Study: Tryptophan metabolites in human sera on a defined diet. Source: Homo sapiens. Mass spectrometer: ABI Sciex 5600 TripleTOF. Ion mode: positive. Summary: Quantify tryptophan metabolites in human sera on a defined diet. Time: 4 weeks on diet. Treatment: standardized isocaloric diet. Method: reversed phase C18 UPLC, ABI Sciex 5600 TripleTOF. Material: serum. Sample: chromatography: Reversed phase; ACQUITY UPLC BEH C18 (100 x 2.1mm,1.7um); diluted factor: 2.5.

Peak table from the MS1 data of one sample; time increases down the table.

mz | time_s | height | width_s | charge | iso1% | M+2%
169.116 | 92 | 1.4e2 | 14 | - | - | -
122.108 | 92 | 1.4e2 | 14 | - | - | -
184.117 | 92 | 1.4e2 | 14 | - | - | -
128.078 | 92 | 1.3e2 | 14 | - | - | -
198.144 | 92 | 1.3e2 | 16 | - | - | -
155.123 | 92 | 1.1e2 | 14 | - | - | -
139.053 | 92 | 1.0e2 | 32 | - | - | -
166.103 | 92 | 8.7e1 | 37 | - | - | -
466.510 | 92 | 7.3e1 | 18 | - | - | -
174.130 | 92 | 7.2e1 | 18 | - | - | -
139.087 | 92 | 6.8e1 | 14 | - | - | -
171.167 | 92 | 6.6e1 | 14 | - | - | -
156.117 | 92 | 6.3e1 | 32 | - | - | -
125.035 | 92 | 5.7e1 | 23 | - | - | -
185.209 | 92 | 5.5e1 | 18 | - | - | -
93.077 | 92 | 5.2e1 | 14 | - | - | -
146.074 | 92 | 4.1e1 | 21 | - | - | -
84.050 | 94 | 5.9e2 | 9 | - | - | -
269.118 | 94 | 4.9e2 | 21 | - | - | -
152.072 | 94 | 3.4e2 | 16 | - | - | -
339.217 | 94 | 3.2e2 | 12 | - | - | -
158.035 | 94 | 2.1e2 | 25 | - | - | -
55.012 | 94 | 1.7e2 | 37 | - | - | -
196.127 | 94 | 1.5e2 | 18 | - | - | -
297.293 | 94 | 1.3e2 | 32 | - | - | -
153.071 | 94 | 1.1e2 | 11 | - | - | -
355.154 | 94 | 8.9e1 | 21 | - | - | -
113.142 | 94 | 8.7e1 | 30 | - | - | -
53.847 | 94 | 7.6e1 | 28 | - | - | -
135.092 | 94 | 5.0e1 | 37 | - | - | -
135.128 | 94 | 4.7e1 | 37 | - | - | -
62.994 | 94 | 4.0e1 | 12 | - | - | -
128.119 | 94 | 3.5e1 | 34 | - | - | -
56.015 | 94 | 3.4e1 | 18 | - | - | -
147.042 | 94 | 3.3e1 | 25 | - | - | -
83.092 | 94 | 3.3e1 | 23 | - | - | -
186.166 | 94 | 3.1e1 | 16 | - | - | -
166.914 | 94 | 2.7e1 | 18 | - | - | -
215.040 | 97 | 4.8e2 | 9 | - | - | -
351.348 | 97 | 4.4e2 | 12 | - | - | -
391.332 | 97 | 4.2e2 | 14 | - | - | -
138.061 | 97 | 3.5e2 | 14 | - | - | -
241.279 | 97 | 3.4e2 | 14 | - | - | -
139.014 | 97 | 3.1e2 | 9 | - | - | -
129.029 | 97 | 3.1e2 | 9 | - | - | -
258.163 | 97 | 2.5e2 | 14 | - | - | -
279.126 | 97 | 2.4e2 | 14 | - | - | -
194.139 | 97 | 2.3e2 | 9 | - | - | -
220.204 | 97 | 2.2e2 | 21 | - | - | -
219.198 | 97 | 2.1e2 | 51 | - | - | -
185.113 | 97 | 2.0e2 | 23 | - | - | -
159.060 | 97 | 2.0e2 | 12 | - | - | -
314.182 | 97 | 1.9e2 | 11 | - | - | -
163.129 | 97 | 1.8e2 | 12 | - | - | -
102.101 | 97 | 1.7e2 | 9 | - | - | -
194.102 | 97 | 1.7e2 | 21 | - | - | -
101.032 | 97 | 1.6e2 | 18 | - | - | -
126.066 | 97 | 1.5e2 | 9 | - | - | -
234.116 | 97 | 1.4e2 | 25 | - | - | -
127.159 | 97 | 1.3e2 | 12 | - | - | -
208.083 | 97 | 1.2e2 | 9 | - | - | -
111.017 | 97 | 1.2e2 | 16 | - | - | -
163.091 | 97 | 1.0e2 | 9 | - | - | -
168.083 | 97 | 8.9e1 | 23 | - | - | -
229.170 | 97 | 8.3e1 | 16 | - | - | -
221.177 | 97 | 8.1e1 | 39 | - | - | -
211.166 | 97 | 8.0e1 | 39 | - | - | -
202.977 | 97 | 7.8e1 | 21 | - | - | -
191.945 | 97 | 7.6e1 | 11 | - | - | -
109.075 | 97 | 7.2e1 | 7 | - | - | -
157.138 | 97 | 6.9e1 | 16 | - | - | -
149.951 | 97 | 6.7e1 | 41 | - | - | -
256.291 | 97 | 6.6e1 | 16 | - | - | -
127.089 | 97 | 6.2e1 | 25 | - | - | -
97.072 | 97 | 5.4e1 | 9 | - | - | -
151.091 | 97 | 5.0e1 | 23 | - | - | -
78.785 | 97 | 4.9e1 | 14 | - | - | -
107.058 | 97 | 4.4e1 | 48 | - | - | -
100.120 | 97 | 4.1e1 | 18 | - | - | -
79.059 | 97 | 3.7e1 | 18 | - | - | -
181.044 | 99 | 2.8e2 | 9 | - | - | -
180.119 | 99 | 7.4e1 | 25 | - | - | -
131.130 | 99 | 7.0e1 | 30 | - | - | -
75.049 | 99 | 6.0e1 | 30 | - | - | -
128.043 | 99 | 5.3e1 | 39 | - | - | -
81.039 | 99 | 3.7e1 | 41 | - | - | -
150.040 | 99 | 3.6e1 | 18 | - | - | -
191.126 | 99 | 2.8e1 | 16 | - | - | -
103.046 | 101 | 8.5e1 | 14 | - | - | -
187.128 | 101 | 4.4e1 | 32 | - | - | -
277.179 | 104 | 2.3e2 | 18 | - | - | -
90.061 | 104 | 1.4e2 | 21 | - | - | -
132.077 | 106 | 1.3e2 | 23 | - | - | -
173.146 | 106 | 1.1e2 | 16 | - | - | -
230.165 | 106 | 8.8e1 | 32 | - | - | -
174.168 | 106 | 8.5e1 | 16 | - | - | -
257.278 | 106 | 8.5e1 | 51 | - | - | -
154.065 | 106 | 6.2e1 | 32 | - | - | -
69.038 | 106 | 3.9e1 | 23 | - | - | -
122.072 | 106 | 3.6e1 | 16 | - | - | -
116.118 | 106 | 2.9e1 | 34 | - | - | -
125.927 | 106 | 1.8e1 | 14 | - | - | -
290.194 | 108 | 3.7e2 | 9 | - | - | -
384.348 | 108 | 1.1e2 | 28 | - | - | -
224.093 | 108 | 6.5e1 | 48 | - | - | -
230.126 | 108 | 5.8e1 | 18 | - | - | -
100.084 | 111 | 5.1e2 | 9 | - | - | -
175.127 | 111 | 1.7e2 | 16 | - | - | -
150.068 | 111 | 1.2e2 | 9 | - | - | -
134.083 | 111 | 1.1e2 | 7 | - | - | -
223.087 | 111 | 1.0e2 | 41 | - | - | -
138.067 | 111 | 8.8e1 | 11 | - | - | -
167.123 | 111 | 8.3e1 | 28 | - | - | -
211.131 | 111 | 8.1e1 | 18 | - | - | -
199.129 | 111 | 7.9e1 | 34 | - | - | -
82.071 | 111 | 6.6e1 | 7 | - | - | -
123.092 | 111 | 6.6e1 | 46 | - | - | -
121.112 | 111 | 6.1e1 | 57 | - | - | -
142.135 | 111 | 4.4e1 | 16 | - | - | -
175.059 | 111 | 4.3e1 | 14 | - | - | -
271.122 | 113 | 1.3e2 | 14 | - | - | -
168.118 | 113 | 5.4e1 | 39 | - | - | -
151.126 | 115 | 8.0e1 | 80 | - | - | -
139.063 | 115 | 4.0e1 | 18 | - | - | -
135.939 | 117 | 1.7e2 | 37 | - | - | -
152.085 | 117 | 1.1e2 | 30 | - | - | -
193.143 | 117 | 7.2e1 | 25 | - | - | -
176.945 | 117 | 6.3e1 | 41 | - | - | -
199.064 | 117 | 6.0e1 | 14 | - | - | -
105.079 | 117 | 3.2e1 | 39 | - | - | -
148.947 | 120 | 5.8e2 | 23 | - | - | -
133.942 | 120 | 5.6e2 | 14 | - | - | -
127.051 | 120 | 4.6e2 | 21 | - | - | -
371.147 | 120 | 4.2e2 | 14 | - | - | -
353.360 | 120 | 4.0e2 | 25 | - | - | -
136.075 | 120 | 3.6e2 | 23 | - | - | -
131.942 | 120 | 3.5e2 | 9 | - | - | -
183.070 | 120 | 3.4e2 | 9 | - | - | -
149.038 | 120 | 3.4e2 | 23 | - | - | -
202.972 | 120 | 3.3e2 | 25 | - | - | -
140.106 | 120 | 3.2e2 | 51 | - | - | -
391.333 | 120 | 3.2e2 | 14 | - | - | -
150.945 | 120 | 3.1e2 | 16 | - | - | -
80.055 | 120 | 2.8e2 | 53 | - | - | -
372.147 | 120 | 2.6e2 | 14 | - | - | -
171.098 | 120 | 2.4e2 | 14 | - | - | -
192.052 | 120 | 2.4e2 | 28 | 1 | 23 | -
98.992 | 120 | 2.3e2 | 23 | - | - | -
141.108 | 120 | 2.3e2 | 11 | - | - | -
155.195 | 120 | 2.0e2 | 16 | - | - | -
358.246 | 120 | 2.0e2 | 14 | - | - | -
383.339 | 120 | 2.0e2 | 16 | - | - | -
142.099 | 120 | 1.9e2 | 11 | - | - | -
354.361 | 120 | 1.9e2 | 23 | - | - | -
392.337 | 120 | 1.9e2 | 7 | - | - | -
111.054 | 120 | 1.8e2 | 9 | - | - | -
163.126 | 120 | 1.8e2 | 11 | - | - | -
195.140 | 120 | 1.8e2 | 23 | - | - | -
371.362 | 120 | 1.8e2 | 14 | - | - | -
355.111 | 120 | 1.8e2 | 14 | - | - | -
98.069 | 120 | 1.7e2 | 11 | - | - | -
169.211 | 120 | 1.7e2 | 21 | - | - | -
220.942 | 120 | 1.7e2 | 11 | - | - | -
270.311 | 120 | 1.6e2 | 23 | - | - | -
114.101 | 120 | 1.6e2 | 30 | - | - | -
128.982 | 120 | 1.6e2 | 11 | - | - | -
166.916 | 120 | 1.5e2 | 9 | - | - | -
182.101 | 120 | 1.5e2 | 28 | - | - | -
101.068 | 120 | 1.5e2 | 11 | - | - | -
107.915 | 120 | 1.5e2 | 21 | - | - | -
148.112 | 120 | 1.4e2 | 12 | - | - | -
369.359 | 120 | 1.4e2 | 21 | - | - | -
271.295 | 120 | 1.4e2 | 21 | - | - | -
87.050 | 120 | 1.4e2 | 11 | - | - | -
141.083 | 120 | 1.3e2 | 21 | - | - | -
139.125 | 120 | 1.3e2 | 11 | - | - | -
115.097 | 120 | 1.3e2 | 25 | - | - | -
154.100 | 120 | 1.2e2 | 23 | - | - | -
88.082 | 120 | 1.2e2 | 14 | - | - | -
170.113 | 120 | 1.2e2 | 25 | - | - | -
100.047 | 120 | 1.2e2 | 18 | - | - | -
110.970 | 120 | 1.2e2 | 23 | - | - | -
147.128 | 120 | 1.1e2 | 67 | - | - | -
99.125 | 120 | 9.9e1 | 25 | - | - | -
126.982 | 120 | 9.8e1 | 14 | - | - | -
136.942 | 120 | 8.7e1 | 21 | - | - | -
197.149 | 120 | 8.7e1 | 11 | - | - | -
85.107 | 120 | 8.6e1 | 14 | - | - | -
179.125 | 120 | 8.3e1 | 37 | - | - | -
140.084 | 120 | 8.1e1 | 28 | - | - | -
118.133 | 120 | 8.1e1 | 23 | - | - | -
160.146 | 120 | 6.3e1 | 18 | - | - | -
97.109 | 120 | 4.9e1 | 34 | - | - | -
90.910 | 120 | 4.8e1 | 25 | - | - | -
128.963 | 122 | 2.5e2 | 25 | - | - | -
220.135 | 122 | 1.9e2 | 21 | - | - | -
126.033 | 122 | 1.7e2 | 16 | - | - | -
219.128 | 122 | 1.1e2 | 30 | - | - | -
146.041 | 122 | 1.0e2 | 30 | - | - | -
143.096 | 122 | 9.2e1 | 51 | - | - | -
253.207 | 122 | 8.4e1 | 39 | - | - | -
150.036 | 122 | 7.0e1 | 14 | - | - | -
81.075 | 122 | 6.7e1 | 46 | - | - | -
385.353 | 122 | 6.1e1 | 18 | - | - | -
285.856 | 122 | 6.0e1 | 18 | - | - | -
171.165 | 122 | 5.9e1 | 25 | - | - | -
124.087 | 122 | 5.1e1 | 46 | - | - | -
121.039 | 122 | 5.0e1 | 23 | - | - | -
165.107 | 122 | 4.1e1 | 23 | - | - | -
200.975 | 122 | 3.4e1 | 16 | - | - | -
125.082 | 122 | 3.2e1 | 14 | - | - | -
83.066 | 124 | 5.7e1 | 25 | - | - | -
94.073 | 127 | 2.9e2 | 14 | - | - | -
208.966 | 127 | 2.3e2 | 21 | - | - | -
146.073 | 127 | 1.6e2 | 16 | - | - | -
100.965 | 127 | 1.5e2 | 21 | - | - | -
180.121 | 127 | 1.4e2 | 14 | - | - | -
153.071 | 127 | 1.4e2 | 11 | - | - | -
465.505 | 127 | 1.1e2 | 32 | - | - | -
239.262 | 127 | 9.6e1 | 23 | - | - | -
219.990 | 127 | 8.4e1 | 16 | - | - | -
327.119 | 127 | 7.6e1 | 30 | - | - | -
107.959 | 127 | 7.5e1 | 21 | - | - | -
138.068 | 127 | 7.4e1 | 28 | - | - | -
153.106 | 127 | 6.9e1 | 16 | - | - | -
185.112 | 127 | 6.7e1 | 14 | - | - | -
174.094 | 127 | 6.6e1 | 25 | - | - | -
225.115 | 127 | 6.6e1 | 25 | - | - | -
226.934 | 127 | 6.4e1 | 11 | - | - | -
224.964 | 127 | 6.1e1 | 14 | - | - | -
156.081 | 127 | 6.0e1 | 14 | - | - | -
108.054 | 127 | 5.6e1 | 60 | - | - | -
154.983 | 127 | 5.4e1 | 18 | - | - | -
263.987 | 127 | 5.3e1 | 23 | - | - | -
115.061 | 127 | 4.9e1 | 34 | - | - | -
125.108 | 127 | 4.8e1 | 21 | - | - | -
56.014 | 127 | 3.8e1 | 16 | - | - | -
217.129 | 129 | 2.0e2 | 46 | - | - | -
142.978 | 129 | 8.0e1 | 9 | - | - | -
181.117 | 129 | 7.2e1 | 18 | - | - | -
123.127 | 129 | 5.3e1 | 16 | - | - | -
103.048 | 129 | 4.6e1 | 16 | - | - | -
178.141 | 129 | 4.1e1 | 44 | - | - | -
173.096 | 131 | 3.0e2 | 14 | - | - | -
326.127 | 131 | 2.5e2 | 7 | - | - | -
59.053 | 131 | 2.3e2 | 67 | - | - | -
55.011 | 131 | 2.1e2 | 28 | - | - | -
142.064 | 131 | 1.1e2 | 16 | - | - | -
117.066 | 131 | 9.0e1 | 28 | - | - | -
198.106 | 131 | 8.7e1 | 12 | - | - | -
111.970 | 131 | 7.3e1 | 16 | - | - | -
89.947 | 134 | 5.4e2 | 14 | - | - | -
113.973 | 134 | 4.1e2 | 14 | - | - | -
98.969 | 134 | 3.8e2 | 14 | - | - | -
145.944 | 134 | 3.8e2 | 14 | - | - | -
190.954 | 134 | 3.5e2 | 7 | - | - | -
141.972 | 134 | 3.2e2 | 21 | - | - | -
157.981 | 134 | 2.9e2 | 9 | - | - | -
155.018 | 134 | 2.3e2 | 9 | - | - | -
236.966 | 134 | 2.2e2 | 14 | - | - | -
186.976 | 134 | 2.1e2 | 21 | - | - | -
160.113 | 134 | 2.1e2 | 30 | - | - | -
156.981 | 134 | 2.1e2 | 16 | - | - | -
195.933 | 134 | 2.0e2 | 21 | - | - | -
201.977 | 134 | 1.9e2 | 18 | - | - | -
117.969 | 134 | 1.9e2 | 7 | - | - | -
335.166 | 134 | 1.8e2 | 7 | - | - | -
187.078 | 134 | 1.7e2 | 23 | - | - | -
211.130 | 134 | 1.6e2 | 14 | - | - | -
145.968 | 134 | 1.6e2 | 16 | - | - | -
175.994 | 134 | 1.5e2 | 16 | - | - | -
130.084 | 134 | 1.3e2 | 14 | - | - | -
181.142 | 134 | 1.3e2 | 14 | - | - | -
127.160 | 134 | 1.3e2 | 14 | - | - | -
101.974 | 134 | 1.2e2 | 21 | - | - | -
171.014 | 134 | 1.2e2 | 16 | - | - | -
172.114 | 134 | 1.0e2 | 74 | - | - | -
169.114 | 134 | 1.0e2 | 21 | - | - | -
107.094 | 134 | 6.9e1 | 9 | - | - | -
101.948 | 134 | 6.7e1 | 51 | - | - | -
95.057 | 134 | 6.5e1 | 23 | - | - | -
111.126 | 134 | 4.7e1 | 51 | - | - | -
91.061 | 136 | 6.4e2 | 9 | 1 | 11 | -
165.583 | 136 | 6.0e2 | 9 | - | - | -
77.044 | 136 | 5.9e2 | 7 | - | - | -
93.077 | 136 | 4.2e2 | 9 | - | - | -
105.078 | 136 | 2.3e2 | 9 | - | - | -
250.065 | 136 | 1.0e2 | 28 | - | - | -
122.976 | 136 | 9.8e1 | 12 | - | - | -
159.091 | 136 | 7.6e1 | 9 | - | - | -
355.151 | 136 | 4.9e1 | 21 | - | - | -
101.068 | 145 | 2.4e2 | 9 | - | - | -
218.011 | 145 | 1.5e2 | 7 | - | - | -
218.889 | 145 | 1.1e2 | 23 | - | - | -
127.087 | 145 | 7.1e1 | 9 | - | - | -
118.948 | 145 | 6.5e1 | 21 | - | - | -
162.126 | 145 | 5.6e1 | 18 | - | - | -
243.111 | 147 | 4.1e2 | 9 | - | - | -
279.166 | 147 | 3.6e2 | 9 | - | - | -
275.918 | 147 | 2.0e2 | 32 | - | - | -
86.103 | 147 | 1.6e2 | 9 | - | - | -
322.153 | 147 | 1.4e2 | 9 | - | - | -
193.141 | 147 | 1.4e2 | 9 | - | - | -
302.043 | 147 | 1.2e2 | 18 | - | - | -
255.260 | 147 | 7.3e1 | 25 | - | - | -
239.262 | 147 | 7.3e1 | 16 | - | - | -
163.957 | 147 | 7.0e1 | 23 | - | - | -
146.073 | 147 | 6.8e1 | 25 | - | - | -
293.890 | 147 | 6.5e1 | 18 | - | - | -
174.130 | 147 | 6.4e1 | 51 | - | - | -
133.040 | 147 | 5.4e1 | 46 | - | - | -
155.122 | 147 | 5.4e1 | 18 | - | - | -
242.090 | 147 | 4.5e1 | 14 | - | - | -
139.088 | 150 | 2.7e2 | 9 | - | - | -
216.055 | 150 | 2.3e2 | 7 | - | - | -
284.053 | 150 | 1.8e2 | 12 | - | - | -
201.977 | 150 | 1.0e2 | 25 | - | - | -
234.117 | 150 | 9.5e1 | 14 | - | - | -
280.131 | 150 | 9.3e1 | 9 | - | - | -
163.131 | 150 | 7.7e1 | 18 | - | - | -
111.090 | 150 | 7.7e1 | 34 | - | - | -
186.132 | 150 | 6.8e1 | 11 | - | - | -
118.950 | 150 | 5.9e1 | 21 | - | - | -
125.998 | 150 | 5.1e1 | 34 | - | - | -
81.039 | 150 | 4.2e1 | 23 | - | - | -
211.080 | 152 | 1.0e2 | 9 | - | - | -
185.004 | 152 | 7.4e1 | 23 | - | - | -
245.920 | 152 | 6.5e1 | 16 | - | - | -
220.136 | 154 | 1.4e2 | 41 | - | - | -
274.044 | 154 | 1.2e2 | 18 | - | - | -
133.942 | 154 | 1.1e2 | 37 | - | - | -
202.129 | 154 | 7.7e1 | 60 | - | - | -
271.046 | 154 | 6.8e1 | 14 | - | - | -
246.887 | 154 | 6.8e1 | 14 | - | - | -
355.111 | 154 | 5.4e1 | 23 | - | - | -
138.000 | 154 | 5.2e1 | 34 | - | - | -
177.072 | 154 | 4.5e1 | 14 | - | - | -
144.079 | 159 | 6.3e2 | 14 | - | - | -
185.100 | 159 | 3.3e2 | 23 | - | - | -
98.068 | 159 | 2.9e2 | 16 | - | - | -
166.064 | 159 | 2.2e2 | 14 | - | - | -
70.070 | 159 | 1.8e2 | 12 | - | - | -
371.359 | 159 | 7.9e1 | 18 | - | - | -
144.996 | 159 | 7.0e1 | 25 | - | - | -
102.064 | 159 | 4.6e1 | 32 | - | - | -
121.040 | 159 | 4.5e1 | 23 | - | - | -
104.017 | 159 | 4.0e1 | 16 | - | - | -
199.129 | 161 | 4.8e2 | 11 | - | - | -
211.130 | 161 | 3.2e2 | 14 | - | - | -
383.341 | 161 | 3.2e2 | 14 | - | - | -
153.106 | 161 | 2.8e2 | 25 | - | - | -
126.067 | 161 | 2.4e2 | 11 | - | - | -
126.980 | 161 | 2.1e2 | 11 | - | - | -
146.132 | 161 | 2.1e2 | 25 | - | - | -
139.089 | 161 | 2.0e2 | 11 | - | - | -
181.069 | 161 | 2.0e2 | 9 | - | - | -
59.052 | 161 | 1.6e2 | 41 | - | - | -
384.347 | 161 | 1.5e2 | 30 | - | - | -
129.113 | 161 | 1.2e2 | 16 | - | - | -
241.911 | 161 | 1.2e2 | 28 | - | - | -
182.979 | 161 | 1.2e2 | 11 | - | - | -
172.996 | 161 | 1.1e2 | 21 | - | - | -
131.942 | 161 | 1.0e2 | 48 | - | - | -
243.911 | 161 | 9.1e1 | 21 | - | - | -
154.981 | 161 | 9.1e1 | 21 | - | - | -
90.514 | 161 | 8.3e1 | 23 | - | - | -
102.022 | 161 | 7.3e1 | 25 | - | - | -
131.130 | 161 | 6.7e1 | 37 | - | - | -
161.112 | 161 | 6.2e1 | 25 | - | - | -
167.124 | 161 | 5.0e1 | 25 | - | - | -
109.084 | 161 | 4.1e1 | 21 | - | - | -
169.114 | 163 | 5.9e2 | 7 | - | - | -
167.088 | 163 | 1.8e2 | 16 | - | - | -
173.147 | 166 | 5.1e2 | 14 | - | - | -
159.978 | 166 | 2.7e2 | 16 | - | - | -
155.097 | 166 | 2.3e2 | 18 | - | - | -
313.177 | 166 | 2.3e2 | 28 | - | - | -
141.003 | 166 | 1.9e2 | 37 | - | - | -
191.125 | 166 | 1.8e2 | 14 | - | - | -
197.114 | 166 | 1.4e2 | 18 | - | - | -
157.098 | 166 | 1.3e2 | 16 | - | - | -
132.114 | 166 | 1.2e2 | 34 | - | - | -
181.116 | 166 | 1.0e2 | 32 | - | - | -
184.154 | 166 | 8.8e1 | 9 | - | - | -
108.089 | 166 | 7.8e1 | 23 | - | - | -
268.132 | 166 | 5.6e1 | 18 | - | - | -
53.016 | 168 | 2.3e2 | 21 | - | - | -
173.096 | 168 | 1.8e2 | 28 | - | - | -
69.049 | 168 | 1.5e2 | 37 | - | - | -
271.294 | 168 | 9.0e1 | 18 | - | - | -
103.965 | 168 | 8.7e1 | 30 | - | - | -
74.065 | 168 | 7.6e1 | 34 | - | - | -
56.015 | 168 | 3.6e1 | 16 | - | - | -
156.002 | 170 | 6.0e2 | 7 | - | - | -
143.050 | 170 | 5.7e2 | 7 | - | - | -
143.973 | 170 | 5.6e2 | 25 | - | - | -
99.977 | 170 | 5.4e2 | 23 | - | - | -
391.333 | 170 | 4.5e2 | 23 | - | - | -
149.038 | 170 | 4.2e2 | 32 | - | - | -
225.282 | 170 | 3.7e2 | 34 | - | - | -
